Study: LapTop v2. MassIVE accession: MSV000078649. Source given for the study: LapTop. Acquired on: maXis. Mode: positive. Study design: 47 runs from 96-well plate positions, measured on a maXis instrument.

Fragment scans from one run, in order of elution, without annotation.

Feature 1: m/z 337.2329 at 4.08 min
335.1841 = 1000; 147.1189 = 708; 319.1864 = 680; 335.2226 = 673; 243.1352 = 503; 167.0695 = 463; 91.0527 = 388; 209.0808 = 381; 125.0553 = 374; 153.0728 = 360; 193.1341 = 360; 267.0621 = 360; 149.1131 = 354; 227.1231 = 354; 275.1603 = 354; 297.1191 = 354; 149.0948 = 333; 122.0492 = 326; 278.1403 = 326; 131.0700 = 320; 322.1598 = 320; 323.2672 = 313; 139.0536 = 306; 155.1018 = 306; 161.1024 = 306; 257.1896 = 306; 117.0709 = 299; 133.0994 = 299; 168.0949 = 299; 189.0028 = 299; 169.0915 = 292; 96.0044 = 286; 187.0777 = 286; 251.1409 = 279; 276.1673 = 279; 168.0717 = 272

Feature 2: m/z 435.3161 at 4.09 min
417.2622 = 1000; 433.2403 = 787; 321.1660 = 762; 433.2744 = 738; 377.1882 = 656; 336.1789 = 647; 415.2469 = 590; 143.0852 = 525; 295.3520 = 508; 265.1512 = 500; 237.0683 = 475; 239.0688 = 475; 433.2160 = 459; 91.0546 = 451; 147.0538 = 451; 254.0992 = 451; 308.1455 = 451; 377.2310 = 451; 182.0529 = 443; 111.0395 = 435; 138.0261 = 435; 160.1221 = 435; 307.7167 = 435; 231.0690 = 426; 302.0053 = 418; 323.1420 = 418; 153.0913 = 410; 123.1214 = 402; 146.0355 = 402; 291.2076 = 402; 177.0860 = 393; 179.0710 = 393; 279.0989 = 393; 279.1328 = 393; 395.2213 = 393; 151.0745 = 385

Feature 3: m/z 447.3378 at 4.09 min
335.1848 = 1000; 251.1655 = 940; 194.0803 = 693; 309.1660 = 554; 349.1944 = 500; 260.1383 = 486; 361.0736 = 473; 387.2077 = 447; 307.1530 = 440; 165.0536 = 427; 433.2574 = 427; 195.0661 = 413; 209.0980 = 400; 232.1251 = 393; 290.2379 = 393; 147.0441 = 387; 212.0876 = 387; 267.1541 = 387; 151.0546 = 380; 297.2758 = 380; 431.1978 = 380; 312.1557 = 367; 153.0605 = 360; 228.0140 = 360; 349.0759 = 360; 387.3035 = 360; 319.1508 = 353; 105.0714 = 347; 165.0919 = 347; 226.0665 = 340; 287.1228 = 340; 333.1595 = 340; 427.2128 = 340; 175.0701 = 333; 445.2460 = 333; 95.0986 = 327

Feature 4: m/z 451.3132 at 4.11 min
335.1822 = 1000; 449.2511 = 443; 336.1874 = 262; 449.2134 = 232; 377.1883 = 183; 433.2562 = 157; 105.0644 = 136; 249.1472 = 132; 375.2075 = 126; 252.1249 = 113; 434.2583 = 110; 139.1169 = 100; 195.1006 = 100; 180.0381 = 98; 213.0959 = 96; 267.1519 = 96; 133.0282 = 92; 176.0845 = 92; 285.0877 = 92; 182.0985 = 90; 123.0530 = 88; 158.1078 = 88; 221.1038 = 88; 279.0264 = 88; 349.1940 = 88; 177.0965 = 85; 181.1230 = 85; 211.1503 = 85; 259.0883 = 85; 128.0640 = 82; 146.1051 = 82; 147.9836 = 82; 177.1283 = 82; 293.0841 = 82; 62.0022 = 80; 154.0707 = 80

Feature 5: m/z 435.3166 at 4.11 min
433.2240 = 1000; 335.1822 = 789; 417.2551 = 568; 377.2234 = 513; 167.0805 = 483; 417.2244 = 462; 279.1260 = 442; 251.1586 = 407; 419.2701 = 377; 373.1894 = 357; 433.1884 = 357; 333.2176 = 327; 219.0948 = 301; 93.0694 = 297; 174.0986 = 286; 190.0668 = 286; 137.0608 = 281; 166.0796 = 281; 378.2315 = 281; 136.0474 = 271; 146.0403 = 271; 167.1114 = 271; 211.0665 = 271; 240.1028 = 271; 164.1198 = 266; 243.1320 = 266; 247.0739 = 266; 294.3514 = 266; 119.8578 = 261; 140.8461 = 256; 162.0654 = 256; 245.1267 = 256; 317.1729 = 256; 209.1468 = 251; 211.0925 = 251; 220.1055 = 251

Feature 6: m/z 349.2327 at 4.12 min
347.1795 = 1000; 247.1514 = 674; 260.9020 = 663; 229.0149 = 652; 114.9519 = 640; 105.0702 = 629; 332.2236 = 629; 185.1311 = 618; 211.0636 = 618; 59.0796 = 607; 125.0570 = 607; 233.1471 = 607; 171.0338 = 595; 236.1353 = 595; 280.1436 = 595; 187.1241 = 584; 211.1243 = 584; 184.0761 = 573; 235.0883 = 573; 143.0851 = 562; 305.1733 = 562; 346.3836 = 562; 45.0111 = 550; 153.0552 = 550; 222.1518 = 550; 107.0526 = 528; 235.1249 = 528; 273.2339 = 528; 95.0927 = 517; 145.1142 = 517; 163.0364 = 517; 267.1250 = 517; 131.0449 = 505; 167.1095 = 494; 204.0933 = 494; 159.0869 = 483

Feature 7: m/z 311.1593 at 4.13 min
211.0754 = 1000; 165.0717 = 502; 183.0818 = 467; 129.0710 = 360; 154.0736 = 262; 181.0687 = 229; 155.0852 = 224; 212.0796 = 209; 153.0697 = 201; 193.0625 = 175; 157.0632 = 164; 184.0842 = 152; 116.0639 = 135; 128.0620 = 130; 140.0640 = 129; 182.0653 = 128; 115.0529 = 126; 168.0585 = 117; 237.1082 = 116; 152.0629 = 113; 207.0892 = 112; 139.0520 = 108; 105.0751 = 107; 195.0773 = 107; 177.0621 = 106; 127.0507 = 102; 133.0985 = 97; 252.1122 = 97; 109.0639 = 95; 228.0919 = 95; 194.0736 = 90; 225.0889 = 89; 100.8952 = 85; 127.0591 = 85; 169.0647 = 85; 210.0796 = 79

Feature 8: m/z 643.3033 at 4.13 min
167.0700 = 1000; 191.0704 = 852; 181.0482 = 827; 417.1526 = 314; 161.0574 = 290; 385.1384 = 271; 173.0578 = 240; 264.0753 = 235; 205.0891 = 233; 103.0535 = 223; 208.0736 = 213; 153.0588 = 211; 168.0725 = 211; 233.0877 = 209; 220.0887 = 192; 373.1480 = 189; 125.0574 = 187; 181.0901 = 187; 235.0697 = 187; 155.0683 = 185; 349.2057 = 182; 389.1839 = 182; 387.1338 = 175; 234.0832 = 173; 405.1929 = 170; 107.0462 = 168; 215.9975 = 168; 278.1732 = 168; 279.0761 = 166; 641.2818 = 166; 488.8391 = 163; 137.0801 = 161; 163.0733 = 161; 297.0735 = 161; 418.1573 = 161; 641.3155 = 161

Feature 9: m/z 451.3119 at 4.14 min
433.2498 = 1000; 335.1851 = 911; 336.1824 = 492; 251.1249 = 473; 449.2512 = 376; 309.1649 = 361; 393.2222 = 353; 277.1361 = 310; 449.2090 = 306; 265.1364 = 299; 377.1995 = 299; 295.1549 = 279; 434.2634 = 272; 435.2772 = 272; 333.1701 = 248; 349.2035 = 244; 165.1327 = 229; 154.0065 = 225; 179.1853 = 225; 95.0888 = 221; 173.0607 = 221; 257.0013 = 221; 165.0862 = 217; 290.1402 = 217; 351.1555 = 217; 364.2202 = 217; 182.0724 = 213; 292.1583 = 213; 149.0620 = 209; 245.1297 = 209; 247.1339 = 209; 131.0790 = 206; 153.0766 = 206; 193.1171 = 206; 352.9913 = 206; 419.2556 = 206

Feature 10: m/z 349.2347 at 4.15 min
251.1216 = 1000; 347.1827 = 960; 138.8356 = 919; 227.0750 = 773; 248.9836 = 747; 152.1122 = 733; 123.0839 = 706; 164.0689 = 706; 119.0795 = 693; 150.0566 = 680; 133.0993 = 667; 307.0053 = 667; 166.0616 = 653; 303.1569 = 640; 107.0485 = 627; 191.1081 = 627; 95.0500 = 613; 135.0796 = 613; 196.1691 = 613; 223.1309 = 613; 105.0825 = 600; 189.0191 = 600; 149.0924 = 586; 215.1391 = 586; 237.1049 = 586; 239.1793 = 586; 247.1295 = 586; 125.1152 = 573; 139.0560 = 573; 193.0787 = 573; 205.1344 = 573; 223.0180 = 573; 224.0467 = 573; 132.0529 = 560; 137.0908 = 560; 204.1359 = 560

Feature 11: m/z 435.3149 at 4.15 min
433.2484 = 1000; 291.1937 = 824; 335.1784 = 750; 319.1492 = 628; 418.2614 = 615; 251.1467 = 567; 263.1327 = 567; 377.2357 = 547; 333.2088 = 527; 379.2162 = 473; 155.0794 = 452; 151.0834 = 412; 180.0728 = 392; 183.1061 = 392; 417.2573 = 385; 251.1223 = 372; 369.1246 = 372; 276.1476 = 365; 144.0262 = 358; 209.1209 = 358; 110.0602 = 345; 236.1383 = 345; 330.1788 = 345; 124.9929 = 338; 137.1010 = 338; 154.0312 = 338; 191.1081 = 338; 307.1531 = 338; 123.0816 = 331; 201.0536 = 331; 221.0831 = 331; 223.0804 = 331; 277.1825 = 331; 119.0906 = 324; 165.0586 = 324; 171.1130 = 324

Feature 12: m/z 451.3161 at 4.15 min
449.2476 = 1000; 335.1792 = 663; 336.1902 = 296; 433.2478 = 296; 251.1292 = 262; 377.1966 = 227; 233.1123 = 205; 173.1320 = 198; 309.1669 = 191; 293.1351 = 183; 123.0155 = 179; 193.1186 = 179; 291.1649 = 176; 377.2299 = 176; 235.0900 = 171; 435.2437 = 169; 349.1971 = 166; 308.1701 = 161; 250.1490 = 159; 301.1901 = 157; 414.2463 = 149; 175.0700 = 144; 213.0704 = 144; 135.0819 = 142; 393.1365 = 142; 251.1660 = 139; 277.2123 = 137; 323.1909 = 137; 328.2053 = 137; 333.1375 = 135; 434.2544 = 135; 448.2179 = 135; 125.0974 = 132; 423.2922 = 132; 207.1004 = 130; 331.2130 = 130

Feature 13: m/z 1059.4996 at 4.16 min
205.0487 = 1000; 1057.3789 = 909; 649.2142 = 851; 167.0671 = 781; 207.0654 = 711; 429.1487 = 674; 163.0737 = 652; 351.2227 = 540; 151.0759 = 524; 418.1611 = 519; 179.0667 = 508; 185.1136 = 508; 151.0403 = 492; 835.2667 = 481; 679.2239 = 449; 131.0881 = 439; 402.2214 = 417; 417.1523 = 412; 399.1047 = 406; 143.0851 = 401; 181.0537 = 401; 219.0594 = 401; 475.2617 = 401; 297.1158 = 390; 159.1155 = 380; 635.2083 = 374; 505.2959 = 364; 193.0860 = 358; 145.0973 = 348; 146.8849 = 342; 193.1284 = 342; 355.7052 = 337; 427.1381 = 337; 294.0819 = 332; 407.2019 = 332; 588.3218 = 332

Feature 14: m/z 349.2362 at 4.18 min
347.1786 = 1000; 145.0996 = 712; 251.1216 = 702; 189.0326 = 664; 331.1874 = 577; 121.0581 = 567; 109.0742 = 558; 195.1230 = 500; 95.0984 = 490; 167.0238 = 490; 172.0806 = 490; 188.9916 = 490; 64.9215 = 481; 120.0864 = 481; 121.0799 = 481; 151.0432 = 481; 179.0015 = 481; 237.0465 = 481; 237.1138 = 481; 105.0314 = 471; 167.0546 = 471; 169.1016 = 471; 163.0718 = 461; 168.0920 = 461; 185.0917 = 461; 289.1037 = 461; 119.0839 = 452; 145.0613 = 452; 123.1058 = 442; 187.0746 = 442; 193.1227 = 442; 193.2167 = 442; 218.0773 = 442; 137.1000 = 433; 197.0974 = 433; 275.1136 = 433

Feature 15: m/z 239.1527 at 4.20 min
105.0332 = 1000; 163.0748 = 193; 106.0375 = 133; 123.0465 = 52; 67.9984 = 43; 150.0519 = 43; 100.8494 = 41; 151.0303 = 41; 69.9039 = 39; 164.0814 = 37; 108.0467 = 36; 132.0508 = 36; 119.1254 = 35; 107.0383 = 34; 147.1166 = 34; 89.0694 = 32; 156.0220 = 32; 195.1568 = 31; 117.0682 = 28; 199.0064 = 28

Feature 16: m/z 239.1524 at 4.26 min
105.0337 = 1000; 163.0742 = 404; 106.0369 = 147; 105.0715 = 78; 144.1265 = 70; 68.0377 = 66; 123.0442 = 64; 109.0660 = 61; 155.0844 = 60; 219.1860 = 60; 164.0735 = 57; 219.0300 = 56; 48.9758 = 52; 166.9597 = 52; 145.1045 = 50; 147.1140 = 50; 134.9895 = 38; 104.0008 = 35; 115.0522 = 35

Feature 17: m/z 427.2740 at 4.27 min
161.0316 = 1000; 261.1171 = 887; 334.2818 = 750; 167.1062 = 712; 147.0465 = 687; 235.0803 = 687; 107.0855 = 675; 145.0327 = 675; 257.0268 = 675; 167.0754 = 662; 193.1118 = 662; 214.1137 = 662; 197.0976 = 650; 117.0766 = 637; 123.0397 = 637; 153.1022 = 637; 197.1311 = 612; 129.0696 = 600; 149.0644 = 600; 204.1018 = 600; 239.0532 = 600; 239.1240 = 600; 285.1247 = 600; 395.2448 = 600; 138.1429 = 587; 158.0753 = 587; 176.0475 = 587; 185.0027 = 587; 234.1593 = 587; 150.0883 = 575; 172.1042 = 575; 181.0802 = 575; 192.0163 = 575; 211.0699 = 575; 424.2420 = 575; 131.0471 = 562

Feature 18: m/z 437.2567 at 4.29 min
435.2703 = 1000; 435.2355 = 958; 181.0632 = 403; 434.2484 = 390; 377.1827 = 335; 337.1093 = 297; 145.1046 = 288; 153.0506 = 275; 131.0540 = 267; 143.0781 = 263; 151.0945 = 246; 133.0696 = 242; 178.1169 = 242; 276.1739 = 233; 419.2230 = 233; 153.0668 = 229; 218.0688 = 229; 317.1327 = 225; 137.0979 = 216; 164.0053 = 216; 175.1543 = 212; 195.1539 = 212; 210.9973 = 212; 243.0918 = 212; 155.0746 = 208; 218.0307 = 208; 347.2615 = 208; 377.2302 = 208; 270.0749 = 203; 109.0640 = 199; 417.2244 = 199; 147.0393 = 195; 198.0957 = 195; 205.0744 = 195; 327.0897 = 195; 387.2605 = 195

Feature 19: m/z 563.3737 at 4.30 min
561.3220 = 1000; 561.2773 = 394; 163.0740 = 348; 184.0762 = 331; 223.0627 = 328; 251.1283 = 304; 161.1302 = 298; 337.1990 = 295; 307.1561 = 285; 520.3136 = 285; 325.1643 = 278; 327.1218 = 278; 464.2589 = 265; 335.1199 = 258; 153.0506 = 252; 323.2457 = 252; 179.1109 = 248; 449.2471 = 248; 421.2536 = 245; 221.1177 = 238; 233.1169 = 232; 349.1933 = 225; 519.2465 = 225; 347.1799 = 222; 223.0978 = 218; 419.2330 = 205; 543.3304 = 205; 241.0962 = 199; 277.0955 = 192; 129.0735 = 189; 139.0349 = 189; 104.1063 = 185; 256.1542 = 185; 353.0963 = 185; 79.0286 = 182; 133.0604 = 182

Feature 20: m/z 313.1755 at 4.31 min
295.1335 = 1000; 141.0692 = 943; 225.0532 = 862; 184.0515 = 684; 128.0608 = 653; 115.0542 = 562; 198.0703 = 536; 230.0558 = 519; 107.0487 = 499; 169.0650 = 412; 227.0701 = 392; 129.0712 = 353; 170.0701 = 353; 199.0754 = 345; 197.0585 = 341; 211.0708 = 292; 152.0621 = 286; 103.0551 = 282; 105.0710 = 270; 149.0937 = 247; 223.0798 = 217; 296.1366 = 211; 241.0879 = 197; 119.0508 = 193; 105.0338 = 189; 117.0675 = 185; 182.0782 = 170; 154.0741 = 164; 91.0533 = 162; 181.0656 = 162; 92.0708 = 160; 130.0866 = 156; 116.0608 = 148; 212.0848 = 146; 183.0390 = 142; 225.0840 = 132

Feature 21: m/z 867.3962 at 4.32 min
181.0495 = 1000; 167.0686 = 434; 169.0984 = 378; 167.1024 = 357; 191.0742 = 357; 325.1086 = 339; 386.1290 = 332; 641.2119 = 314; 357.1308 = 288; 137.0621 = 265; 218.1041 = 254; 151.0767 = 247; 220.0773 = 244; 226.0734 = 239; 417.1488 = 239; 117.0672 = 229; 342.1040 = 229; 153.0542 = 226; 371.1350 = 226; 444.2432 = 226; 293.0792 = 224; 413.1481 = 224; 313.1172 = 221; 320.1108 = 213; 175.1150 = 211; 227.1476 = 208; 105.0697 = 206; 385.1270 = 203; 415.1501 = 203; 147.0793 = 201; 257.1514 = 195; 203.0659 = 193; 642.2126 = 193; 369.2358 = 185; 208.0733 = 182; 467.2717 = 177

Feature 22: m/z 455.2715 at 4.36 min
211.0918 = 1000; 245.1382 = 803; 267.1195 = 594; 171.1003 = 314; 95.0986 = 297; 267.1545 = 292; 453.2386 = 292; 212.0968 = 279; 215.1394 = 275; 210.1058 = 262; 136.8955 = 258; 248.1687 = 258; 256.1225 = 258; 143.0734 = 253; 327.1295 = 240; 145.1023 = 236; 149.1326 = 236; 259.0171 = 236; 98.1052 = 231; 263.1362 = 231; 393.2610 = 231; 453.2896 = 231; 137.0700 = 227; 196.1359 = 227; 244.1286 = 227; 301.0973 = 227; 419.6798 = 227; 438.1826 = 223; 156.0916 = 218; 181.0965 = 218; 205.1118 = 214; 269.0463 = 214; 269.1147 = 214; 282.1377 = 214; 135.0497 = 210; 172.0940 = 210

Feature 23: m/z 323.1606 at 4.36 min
178.0750 = 1000; 193.1001 = 872; 107.0512 = 731; 281.1163 = 694; 132.0563 = 427; 165.0696 = 427; 161.0580 = 420; 221.0970 = 417; 205.0633 = 407; 179.0831 = 346; 194.0743 = 299; 160.0575 = 286; 115.0543 = 279; 191.0876 = 274; 149.0604 = 269; 206.0804 = 264; 152.0606 = 259; 192.0918 = 259; 121.0629 = 257; 128.0646 = 252; 103.0531 = 244; 133.0617 = 244; 131.0480 = 242; 237.0908 = 235; 249.0854 = 235; 162.0276 = 232; 91.0533 = 222; 282.1189 = 222; 195.0777 = 210; 238.1040 = 205; 129.0675 = 198; 219.0789 = 198; 179.1066 = 183; 209.1073 = 183; 118.0838 = 175; 266.1302 = 165

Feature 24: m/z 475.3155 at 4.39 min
473.2563 = 1000; 129.0705 = 691; 157.0928 = 675; 261.1036 = 610; 336.1831 = 585; 123.0422 = 528; 108.9955 = 520; 317.1790 = 496; 417.2187 = 496; 210.0626 = 488; 211.1496 = 488; 109.1243 = 480; 276.1345 = 480; 96.0902 = 471; 183.1210 = 463; 186.1400 = 463; 207.0760 = 447; 213.1143 = 439; 240.0724 = 431; 307.1034 = 431; 293.1464 = 423; 341.1377 = 423; 142.0809 = 415; 162.0833 = 415; 209.0781 = 415; 248.9652 = 415; 251.0970 = 415; 134.0970 = 406; 458.2529 = 406; 109.0661 = 398; 151.0352 = 398; 175.1098 = 398; 233.1255 = 398; 109.0288 = 390; 136.0708 = 390; 189.1261 = 390

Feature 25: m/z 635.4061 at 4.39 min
633.3596 = 1000; 633.3527 = 741; 632.3406 = 466; 323.0900 = 428; 307.1499 = 371; 379.1602 = 364; 493.2795 = 354; 227.1254 = 296; 393.2305 = 292; 181.0484 = 289; 323.1474 = 289; 351.2162 = 286; 267.1729 = 275; 365.1874 = 269; 269.1410 = 265; 355.1158 = 262; 365.1600 = 262; 265.1336 = 255; 352.2142 = 252; 499.1514 = 248; 193.1245 = 238; 151.1110 = 228; 420.2492 = 228; 447.1736 = 224; 319.1504 = 221; 354.7164 = 218; 367.2143 = 218; 252.1083 = 214; 293.1717 = 214; 395.1229 = 214; 341.1010 = 211; 385.1857 = 211; 386.2167 = 211; 387.1904 = 211; 479.7163 = 211; 519.9604 = 211

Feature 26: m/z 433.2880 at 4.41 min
227.1275 = 1000; 171.1014 = 624; 125.0959 = 418; 245.1376 = 403; 107.0856 = 290; 97.1027 = 287; 415.2289 = 277; 431.2501 = 242; 397.2234 = 203; 228.1340 = 156; 153.0953 = 144; 209.0708 = 112; 172.1064 = 97; 419.2526 = 95; 98.1007 = 94; 431.2025 = 92; 166.0927 = 88; 377.2230 = 88; 301.1355 = 78; 157.0992 = 76; 162.1087 = 76; 359.2138 = 72; 181.0619 = 70; 227.1924 = 70; 417.2209 = 70; 177.0890 = 68; 354.0428 = 68; 91.0568 = 65; 153.0041 = 65; 279.1179 = 65; 277.1401 = 64; 339.7177 = 64; 126.8363 = 62; 126.8901 = 62; 189.0943 = 62

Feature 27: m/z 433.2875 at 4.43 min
227.1271 = 1000; 171.0985 = 560; 125.0963 = 369; 245.1402 = 286; 431.1960 = 263; 415.2354 = 242; 246.1421 = 224; 431.2472 = 224; 249.1450 = 221; 133.1041 = 204; 109.1028 = 180; 159.0822 = 180; 414.3562 = 171; 163.1179 = 165; 153.0852 = 162; 207.1246 = 162; 149.0952 = 159; 305.1716 = 159; 333.2073 = 156; 414.8219 = 156; 418.3082 = 156; 154.0611 = 153; 260.9602 = 153; 145.0137 = 150; 273.1126 = 150; 205.1261 = 148; 228.1314 = 148; 131.0845 = 145; 143.0306 = 145; 157.1010 = 145; 388.2828 = 145; 397.2123 = 145; 98.0989 = 142; 149.0637 = 142; 197.8748 = 142; 242.1473 = 142

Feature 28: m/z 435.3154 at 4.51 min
433.2537 = 1000; 433.2151 = 944; 259.0971 = 393; 135.0821 = 274; 277.1398 = 267; 233.1200 = 259; 99.9468 = 256; 363.1513 = 252; 417.2659 = 241; 183.0875 = 226; 203.0296 = 226; 231.1507 = 219; 231.0993 = 215; 150.0617 = 211; 157.1044 = 200; 93.0714 = 196; 418.3121 = 196; 158.1104 = 193; 131.1065 = 189; 241.0963 = 189; 277.1829 = 189; 288.1179 = 189; 317.1506 = 189; 123.0002 = 185; 145.0664 = 185; 163.0975 = 185; 177.8332 = 185; 427.0240 = 185; 193.1248 = 182; 209.0504 = 182; 121.0955 = 178; 142.0501 = 178; 207.1045 = 178; 219.0950 = 178; 221.1484 = 178; 300.0974 = 178

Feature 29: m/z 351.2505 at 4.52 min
349.1972 = 1000; 333.1740 = 282; 198.0956 = 273; 123.0861 = 269; 165.0306 = 269; 145.0639 = 260; 179.1055 = 256; 105.0723 = 251; 217.0950 = 247; 241.1054 = 233; 174.0323 = 229; 109.0639 = 225; 165.1200 = 225; 189.0876 = 225; 294.2390 = 225; 97.0633 = 220; 122.0558 = 220; 107.0897 = 216; 148.0925 = 216; 229.1234 = 216; 179.0667 = 211; 146.0836 = 203; 206.0697 = 203; 125.0886 = 198; 145.0423 = 198; 223.0686 = 198; 275.0712 = 198; 269.1178 = 194; 109.0993 = 189; 136.9861 = 189; 143.0900 = 189; 203.0890 = 189; 238.0490 = 189; 347.0762 = 189; 169.0863 = 185; 323.1277 = 181

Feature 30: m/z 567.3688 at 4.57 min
565.3646 = 1000; 565.3009 = 510; 251.1267 = 419; 564.3661 = 272; 567.3618 = 267; 293.1327 = 245; 322.1709 = 226; 125.0977 = 157; 205.1149 = 147; 351.1820 = 143; 349.1985 = 136; 267.1596 = 135; 209.1113 = 131; 249.1483 = 129; 252.1316 = 129; 149.0599 = 126; 265.1434 = 126; 381.2037 = 124; 564.2782 = 124; 338.1084 = 121; 275.1541 = 117; 291.1894 = 117; 289.1823 = 112; 253.1452 = 107; 277.1964 = 105; 233.1239 = 103; 197.8917 = 102; 417.1675 = 102; 67.9558 = 97; 546.3138 = 97; 125.0590 = 95; 339.2563 = 95; 365.1242 = 95; 95.0851 = 93; 157.0980 = 93; 321.1260 = 93

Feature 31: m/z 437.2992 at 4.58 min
435.2702 = 1000; 417.2546 = 118; 434.2635 = 83; 171.1095 = 74; 349.1953 = 70; 125.0577 = 69; 109.0641 = 67; 333.1636 = 66; 240.1588 = 65; 145.0665 = 64; 427.2052 = 62; 136.0616 = 58; 253.1052 = 57; 368.8160 = 57; 186.1381 = 56; 250.1527 = 56; 127.0693 = 55; 88.0646 = 54; 105.0725 = 54; 117.0769 = 54; 301.1631 = 53; 349.2659 = 53; 375.1942 = 53; 195.9773 = 52; 320.1077 = 52; 207.0952 = 51; 257.0815 = 51; 261.1339 = 51; 307.1628 = 51; 335.1884 = 51; 119.9190 = 50; 271.1991 = 50; 353.0818 = 50; 251.1192 = 49; 271.0693 = 48; 273.1818 = 48

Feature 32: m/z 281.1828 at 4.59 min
211.0764 = 1000; 165.0696 = 908; 178.0758 = 689; 181.0643 = 594; 197.0597 = 564; 152.0601 = 513; 128.0605 = 452; 179.0829 = 409; 210.0691 = 356; 153.0692 = 334; 183.0782 = 329; 199.0773 = 324; 207.0801 = 300; 225.0903 = 296; 194.0711 = 275; 168.0588 = 240; 171.0797 = 237; 115.0534 = 233; 141.0676 = 233; 166.0729 = 224; 205.0667 = 182; 212.0803 = 151; 221.0967 = 139; 202.0801 = 138; 102.0451 = 137; 206.0720 = 136; 193.0636 = 133; 239.1043 = 133; 182.0696 = 118; 155.0860 = 114; 167.0841 = 114; 198.0678 = 113; 139.0564 = 107; 169.0651 = 107; 154.0748 = 104; 163.0555 = 102

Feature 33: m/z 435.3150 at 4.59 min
433.2572 = 1000; 95.0501 = 441; 211.0790 = 424; 97.0673 = 418; 177.0782 = 382; 417.2268 = 359; 184.0736 = 353; 335.1811 = 353; 167.0833 = 341; 415.2421 = 335; 351.1739 = 329; 131.0427 = 324; 161.0974 = 306; 320.1002 = 306; 277.1927 = 300; 329.7818 = 294; 390.2365 = 294; 165.9106 = 288; 172.9847 = 288; 247.2017 = 288; 78.9545 = 282; 131.0995 = 282; 191.0698 = 282; 333.2078 = 282; 149.0621 = 276; 151.0572 = 276; 235.1282 = 276; 153.0728 = 271; 389.2393 = 271; 107.0513 = 265; 107.0877 = 265; 261.1451 = 265; 348.8346 = 265; 432.7011 = 265; 117.0725 = 259; 147.1190 = 259

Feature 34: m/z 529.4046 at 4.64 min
229.1243 = 1000; 433.2592 = 739; 331.1878 = 685; 191.1097 = 667; 208.0726 = 658; 119.0831 = 568; 209.1152 = 568; 305.1407 = 559; 166.0719 = 541; 242.0634 = 541; 151.1163 = 532; 291.1501 = 523; 335.1623 = 514; 216.2168 = 495; 373.1898 = 495; 180.0835 = 486; 206.1296 = 486; 208.1329 = 486; 345.1967 = 486; 155.1042 = 478; 201.0931 = 478; 263.0811 = 478; 162.0983 = 469; 171.1014 = 469; 233.1167 = 469; 211.0852 = 460; 239.1547 = 460; 269.0590 = 460; 393.2115 = 460; 234.0871 = 451; 293.1786 = 451; 214.1195 = 442; 264.1304 = 442; 271.1473 = 442; 233.0894 = 433; 248.0807 = 433

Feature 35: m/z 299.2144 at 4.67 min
107.0498 = 1000; 105.0722 = 141; 130.0728 = 102; 198.0673 = 84; 108.0525 = 81; 214.0786 = 81; 132.0894 = 78; 156.0987 = 78; 183.0414 = 77; 175.0619 = 73; 212.1047 = 71; 200.0621 = 70; 204.1073 = 70; 115.0559 = 69; 128.0621 = 69; 92.0744 = 67; 155.0718 = 67; 217.0858 = 67; 168.0508 = 66; 199.0761 = 66; 96.9985 = 64; 165.0711 = 64; 227.1767 = 64; 90.0497 = 63; 107.0216 = 63; 120.0602 = 63; 171.1038 = 63; 280.1632 = 63; 103.0255 = 62; 184.0786 = 62; 63.0241 = 60; 194.0800 = 60; 195.0619 = 60; 197.0611 = 60; 212.0757 = 60

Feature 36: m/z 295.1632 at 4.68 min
211.0757 = 1000; 165.0695 = 692; 183.0802 = 553; 153.0697 = 469; 115.0536 = 357; 168.0562 = 328; 155.0849 = 275; 152.0621 = 234; 181.0648 = 234; 129.0690 = 216; 141.0683 = 165; 154.0757 = 164; 128.0613 = 150; 212.0779 = 143; 182.0700 = 141; 169.0613 = 138; 139.0540 = 131; 193.0659 = 129; 166.0735 = 121; 155.0588 = 115; 194.0723 = 99; 140.0626 = 84; 127.0547 = 67; 184.0844 = 67; 116.0619 = 62; 105.0668 = 55; 190.0787 = 52; 151.0572 = 52; 209.0739 = 52; 157.0639 = 51; 129.0896 = 49; 110.0922 = 49; 183.0442 = 49; 119.0472 = 46; 202.0813 = 45; 145.0633 = 44

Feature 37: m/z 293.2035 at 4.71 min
211.0771 = 1000; 129.0700 = 330; 168.0549 = 283; 153.0669 = 278; 183.0790 = 264; 152.0621 = 238; 141.0718 = 202; 194.0722 = 161; 212.0791 = 161; 154.0736 = 150; 107.0919 = 145; 181.0660 = 138; 130.9449 = 131; 140.0619 = 131; 117.0753 = 128; 123.0863 = 128; 115.0546 = 121; 187.0316 = 121; 161.0970 = 119; 105.0696 = 116; 109.0973 = 116; 130.0816 = 116; 239.0751 = 116; 163.1104 = 114; 200.1667 = 114; 107.0518 = 112; 139.0538 = 112; 176.0753 = 112; 114.9628 = 104; 150.0568 = 104; 91.0545 = 102; 93.0734 = 102; 128.0598 = 102; 155.0551 = 102; 177.1603 = 102; 191.8816 = 102

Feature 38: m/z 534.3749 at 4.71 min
184.0757 = 1000; 393.2236 = 609; 177.0538 = 588; 249.1483 = 462; 247.1286 = 421; 419.2389 = 421; 351.2158 = 411; 364.2068 = 411; 335.1795 = 406; 219.0991 = 401; 517.3337 = 370; 515.2833 = 355; 277.1783 = 345; 277.1101 = 340; 333.2042 = 335; 531.2839 = 315; 213.0504 = 310; 375.1951 = 305; 299.1647 = 299; 407.2359 = 299; 166.0656 = 294; 174.0640 = 294; 279.1626 = 294; 189.1260 = 289; 268.9680 = 289; 313.1581 = 289; 464.5421 = 289; 265.1303 = 284; 135.0798 = 279; 179.0652 = 279; 221.0876 = 279; 161.0748 = 274; 171.1010 = 274; 207.1017 = 274; 291.1758 = 274; 379.1950 = 274

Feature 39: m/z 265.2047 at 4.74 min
249.1495 = 1000; 263.1610 = 487; 109.0683 = 405; 147.1167 = 318; 112.0835 = 313; 181.1260 = 287; 248.1689 = 287; 233.1111 = 277; 136.9351 = 267; 163.1180 = 267; 97.0615 = 256; 221.1389 = 241; 145.0976 = 236; 158.0656 = 236; 178.0800 = 236; 137.8675 = 231; 185.1437 = 231; 191.1772 = 226; 143.0473 = 220; 246.1213 = 220; 77.0438 = 215; 149.0914 = 215; 263.2356 = 215; 93.0696 = 205; 235.1009 = 205; 219.0981 = 200; 133.0973 = 190; 201.1499 = 190; 215.0958 = 190; 245.1801 = 190; 98.0120 = 185; 153.0902 = 185; 175.0966 = 185; 74.9119 = 179; 97.0321 = 174; 226.0518 = 174

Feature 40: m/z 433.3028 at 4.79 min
431.2395 = 1000; 165.0758 = 720; 252.1366 = 510; 159.1398 = 468; 189.0959 = 441; 264.8066 = 441; 249.1460 = 427; 199.1552 = 420; 194.1470 = 413; 289.0909 = 406; 105.0684 = 392; 124.0390 = 378; 243.1571 = 378; 251.0529 = 378; 147.0443 = 371; 166.9112 = 371; 190.1008 = 371; 213.0678 = 371; 333.1671 = 363; 107.0846 = 356; 123.0399 = 356; 85.9721 = 349; 99.0443 = 342; 133.0857 = 342; 164.0487 = 342; 431.2759 = 342; 191.1087 = 335; 233.0867 = 335; 151.0719 = 328; 179.0658 = 328; 207.1131 = 328; 243.0641 = 328; 253.1557 = 328; 275.0945 = 328; 350.2289 = 328; 235.9462 = 322
